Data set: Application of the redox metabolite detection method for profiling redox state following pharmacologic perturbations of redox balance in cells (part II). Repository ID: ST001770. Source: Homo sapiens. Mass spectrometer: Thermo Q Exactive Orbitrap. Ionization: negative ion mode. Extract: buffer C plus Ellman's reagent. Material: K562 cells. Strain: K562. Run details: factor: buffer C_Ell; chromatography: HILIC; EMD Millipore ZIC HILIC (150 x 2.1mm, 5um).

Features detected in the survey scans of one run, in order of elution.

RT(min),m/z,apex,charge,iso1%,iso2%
10.88,219.036,1.2e5,-,-,-
10.88,385.063,1.1e5,-,-,-
10.88,118.999,1.1e5,-,-,-
10.88,549.063,1.0e5,-,-,-
10.88,459.033,1.0e5,-,-,-
10.88,137.987,8.3e4,-,-,-
10.88,395.029,7.8e4,-,-,-
10.88,398.957,7.8e4,-,-,-
10.88,314.980,7.7e4,-,-,-
10.88,343.025,7.6e4,-,-,-
10.88,313.464,7.6e4,-,-,-
10.88,155.108,6.8e4,-,-,-
10.88,382.551,6.6e4,-,-,-
10.88,265.148,6.2e4,-,-,-
10.88,361.453,6.0e4,-,-,-
10.88,226.018,5.6e4,-,-,-
10.89,505.957,2.4e5,-,-,-
10.89,565.963,1.4e5,2,47,-
10.89,647.919,7.1e4,-,-,-
10.89,379.070,5.7e4,-,-,-
10.91,603.967,6.7e5,1,17,6
10.91,543.935,4.4e5,-,-,-
10.91,641.915,3.3e5,1,20,-
10.91,545.968,2.9e5,1,25,16
10.91,170.997,2.7e5,-,-,-
10.91,517.474,2.5e5,-,-,-
10.91,152.927,1.9e5,-,-,-
10.91,573.951,1.2e5,-,-,-
10.91,435.056,1.2e5,-,-,-
10.91,417.007,1.2e5,-,-,-
10.91,297.153,1.1e5,-,-,-
10.91,270.986,9.9e4,-,-,-
10.91,584.940,8.8e4,-,-,-
10.91,320.453,7.3e4,-,-,-
10.91,321.047,6.8e4,-,-,-
10.91,626.442,6.5e4,-,-,-
10.93,625.938,9.0e5,1,35,18
10.93,558.913,8.6e4,-,-,-
10.95,261.008,1.0e6,1,9,5
10.95,516.973,8.6e5,1,33,-
10.95,535.037,7.9e5,1,16,-
10.95,134.047,7.2e5,-,-,-
10.95,264.474,4.4e5,2,19,-
10.95,392.904,3.5e5,1,14,-
10.95,524.963,2.5e5,-,-,-
10.95,346.056,2.4e5,-,-,-
10.95,351.057,1.2e5,-,-,-
10.95,126.499,1.1e5,-,-,-
10.95,576.950,1.1e5,1,41,-
10.95,230.997,1.0e5,-,-,-
10.95,312.172,9.4e4,-,-,-
10.95,309.102,8.7e4,-,-,-
10.95,447.058,8.3e4,-,-,-
10.95,682.918,8.0e4,2,59,-
10.95,326.188,7.9e4,-,-,-
10.95,531.960,7.7e4,-,-,-
10.95,370.935,7.0e4,-,-,-
10.95,149.009,6.6e4,-,-,-
10.95,309.047,6.5e4,-,-,-
10.95,408.012,5.7e4,-,-,-
10.95,335.158,5.6e4,-,-,-
10.97,533.206,1.1e5,1,39,-
10.98,91.022,8.6e5,-,-,-
10.98,90.971,4.6e5,-,-,-
10.98,561.948,2.0e5,-,-,-
10.98,226.996,1.1e5,-,-,-
10.98,74.991,1.0e5,-,-,-
10.98,119.035,8.3e4,-,-,-
10.98,549.939,8.0e4,-,-,-
10.98,518.474,7.0e4,-,-,-
10.98,559.909,6.7e4,-,-,-
10.98,103.999,6.6e4,-,-,-
11.00,497.055,2.0e5,1,25,-
11.02,203.068,1.7e5,-,-,-
11.02,739.893,1.6e5,-,-,-
11.02,469.030,1.4e5,-,-,-
11.02,171.066,7.0e4,-,-,-
11.02,547.222,5.8e4,-,-,-
11.04,424.042,6.8e4,-,-,-
11.06,135.035,2.7e5,-,-,-
11.06,425.040,2.5e5,-,-,-
11.06,282.522,2.0e5,2,35,-
11.06,182.997,1.8e5,-,-,-
11.06,155.000,1.3e5,-,-,-
11.06,519.191,8.7e4,-,-,-
11.06,346.948,6.8e4,-,-,-
11.06,95.980,6.6e4,-,-,-
11.06,184.002,6.2e4,-,-,-
11.07,565.096,1.6e5,-,-,-
11.09,152.986,4.2e5,-,-,-
11.09,407.028,1.8e5,1,25,-
11.09,565.003,1.5e5,-,-,-
11.09,629.251,1.1e5,1,42,-
11.09,565.085,1.1e5,-,-,-
11.09,197.977,1.0e5,-,-,-
11.09,273.025,1.0e5,-,-,-
11.09,129.056,9.2e4,-,-,-
11.09,98.025,7.8e4,-,-,-
11.09,145.062,7.0e4,-,-,-
11.09,100.040,6.1e4,-,-,-
11.09,440.999,6.1e4,-,-,-
11.11,456.993,1.7e5,-,-,-
11.13,438.983,4.4e5,1,18,-
11.13,272.000,4.1e5,-,-,-
11.13,415.037,4.0e5,1,12,-
11.13,326.974,2.5e5,-,-,-
11.13,536.960,2.4e5,1,20,-
11.13,587.031,2.3e5,1,15,4
11.13,308.979,1.9e5,-,-,-
11.13,135.024,1.9e5,-,-,-
11.13,546.503,1.1e5,2,58,-
11.13,275.013,8.0e4,-,-,-
11.13,323.029,7.9e4,-,-,-
11.13,686.014,7.7e4,-,-,-
11.13,453.021,7.4e4,-,-,-
11.13,211.002,7.4e4,-,-,-
11.13,405.001,6.9e4,-,-,-
11.13,169.087,5.8e4,-,-,-
11.16,289.116,9.5e5,1,13,-
11.16,304.982,2.0e5,-,-,-
11.16,387.093,1.5e5,-,-,-
11.16,782.989,1.2e5,-,-,-
11.16,157.012,8.3e4,-,-,-
11.16,271.105,7.7e4,-,-,-
11.16,437.019,7.0e4,-,-,-
11.16,135.071,6.5e4,-,-,-
11.18,685.011,3.1e5,-,-,-
11.20,189.052,3.7e5,-,-,-
11.20,228.997,2.4e5,-,-,-
11.20,742.072,1.7e5,-,-,-
11.20,112.988,1.5e5,-,-,-
11.20,328.938,1.2e5,-,-,-
11.20,332.063,1.1e5,-,-,-
11.20,205.160,1.0e5,-,-,-
11.20,177.092,9.1e4,-,-,-
11.20,121.041,8.7e4,-,-,-
11.20,110.025,7.1e4,-,-,-
11.22,536.069,2.5e5,1,11,-
11.22,362.051,1.7e5,-,-,-
11.22,527.066,1.5e5,-,-,-
11.24,176.020,6.5e4,-,-,-
11.24,309.507,5.6e4,-,-,-
11.27,349.055,2.7e5,1,15,-
11.27,426.955,2.6e5,-,-,-
11.27,135.036,1.5e5,-,-,-
11.27,178.051,1.4e5,-,-,-
11.27,417.021,1.1e5,1,24,-
11.27,166.975,7.2e4,-,-,-
11.27,155.000,6.8e4,-,-,-
11.27,532.841,5.6e4,-,-,-
11.29,579.075,6.4e4,-,-,-
11.31,143.108,6.4e5,-,-,-
11.31,766.024,1.1e5,-,-,-
11.31,175.036,8.0e4,-,-,-
11.31,88.040,6.9e4,-,-,-
11.31,643.019,5.8e4,-,-,-
11.33,467.045,6.3e5,1,15,4
11.33,574.937,6.6e4,-,-,-
11.35,254.991,8.9e5,1,6,-
11.35,519.053,5.2e5,1,14,-
11.35,563.115,4.9e5,1,21,6
11.35,373.101,3.1e5,1,13,-
11.35,362.998,2.5e5,1,9,-
11.35,523.058,2.4e5,1,21,-
11.35,476.959,1.9e5,1,11,-
11.35,685.115,1.7e5,1,20,13
11.35,199.001,1.3e5,-,-,-
11.35,151.038,1.3e5,-,-,-
11.35,132.030,1.2e5,-,-,-
11.35,489.027,9.9e4,-,-,-
11.35,391.033,9.2e4,-,-,-
11.35,325.066,8.9e4,-,-,-
11.35,130.033,8.7e4,-,-,-
11.35,788.005,6.9e4,-,-,-
11.35,435.055,6.8e4,-,-,-
11.35,304.061,6.4e4,-,-,-
11.35,511.106,6.3e4,-,-,-
11.36,445.016,4.7e5,1,10,5
11.36,545.040,7.0e4,1,9,-
11.38,489.077,6.2e5,1,16,6
11.38,378.982,2.1e5,1,12,-
11.38,154.975,2.0e5,-,-,-
11.38,447.063,1.3e5,1,16,-
11.38,501.042,6.5e4,-,-,-
11.38,545.102,6.3e4,-,-,-
11.42,133.014,9.3e5,-,-,-
11.42,241.012,7.1e5,1,6,-
11.42,112.988,1.5e5,-,-,-
11.42,297.883,1.2e5,-,-,-
11.42,338.989,1.2e5,-,-,-
11.42,197.977,1.1e5,-,-,-
11.42,201.136,1.1e5,-,-,-
11.42,416.954,7.8e4,-,-,-
11.42,169.098,7.4e4,-,-,-
11.42,282.953,5.9e4,-,-,-
11.44,370.979,5.5e5,-,-,-
11.44,275.089,2.2e5,1,14,-
11.44,368.060,1.7e5,-,-,-
11.44,372.004,8.8e4,-,-,-
11.45,371.539,4.3e5,2,23,-
